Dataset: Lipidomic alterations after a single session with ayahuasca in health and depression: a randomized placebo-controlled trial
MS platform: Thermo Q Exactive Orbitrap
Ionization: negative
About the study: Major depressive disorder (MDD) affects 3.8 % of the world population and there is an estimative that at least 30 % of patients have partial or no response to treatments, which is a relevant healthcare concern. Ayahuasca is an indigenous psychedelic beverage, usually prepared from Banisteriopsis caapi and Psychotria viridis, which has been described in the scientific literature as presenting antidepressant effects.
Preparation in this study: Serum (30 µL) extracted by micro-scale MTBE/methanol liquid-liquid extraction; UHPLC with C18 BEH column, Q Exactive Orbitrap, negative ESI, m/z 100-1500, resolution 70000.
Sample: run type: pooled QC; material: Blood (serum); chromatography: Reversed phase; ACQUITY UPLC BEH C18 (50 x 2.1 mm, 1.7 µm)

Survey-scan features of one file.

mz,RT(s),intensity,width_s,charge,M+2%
315.0400,794,2.1e5,4,-,-
242.0281,794,2.1e5,7,-,-
140.9127,794,2.1e5,7,-,-
425.0533,794,2.0e5,5,-,-
487.2902,794,1.8e5,8,-,-
471.2601,794,1.6e5,5,-,-
602.9739,794,4.5e5,11,-,-
359.9392,794,3.4e5,21,-,-
483.0010,794,3.4e5,18,-,-
416.9202,794,2.7e5,10,-,-
141.0534,794,2.5e5,16,-,-
269.1028,794,2.3e5,13,-,-
261.1342,794,2.3e5,9,-,-
125.0607,794,2.2e5,10,-,-
150.0559,794,2.1e5,7,-,-
687.5717,794,2.0e5,6,-,-
125.0971,794,1.7e5,6,-,-
561.2880,794,1.4e5,4,-,-
493.3384,795,4.4e5,18,-,-
213.0768,795,3.2e5,51,-,-
427.2337,795,2.6e5,9,-,-
294.1792,795,2.6e5,6,-,-
417.2495,795,2.5e5,14,-,-
297.0078,795,2.5e5,9,-,-
244.0437,795,2.4e5,9,-,-
444.9847,796,4.6e5,11,-,-
169.0505,796,3.8e5,28,-,-
441.9423,796,3.5e5,18,-,-
224.0234,796,3.5e5,12,-,-
443.0453,796,3.3e5,20,-,-
203.0092,796,3.1e5,16,-,-
364.9785,796,2.8e5,13,-,-
245.1393,796,2.6e5,9,-,-
257.0519,796,2.5e5,18,-,-
519.2399,796,2.5e5,8,-,-
357.9681,796,2.3e5,10,-,-
193.9619,797,4.0e5,22,-,-
414.9230,797,3.3e5,16,-,-
742.5388,797,3.1e5,22,-,-
522.9681,797,3.1e5,11,-,-
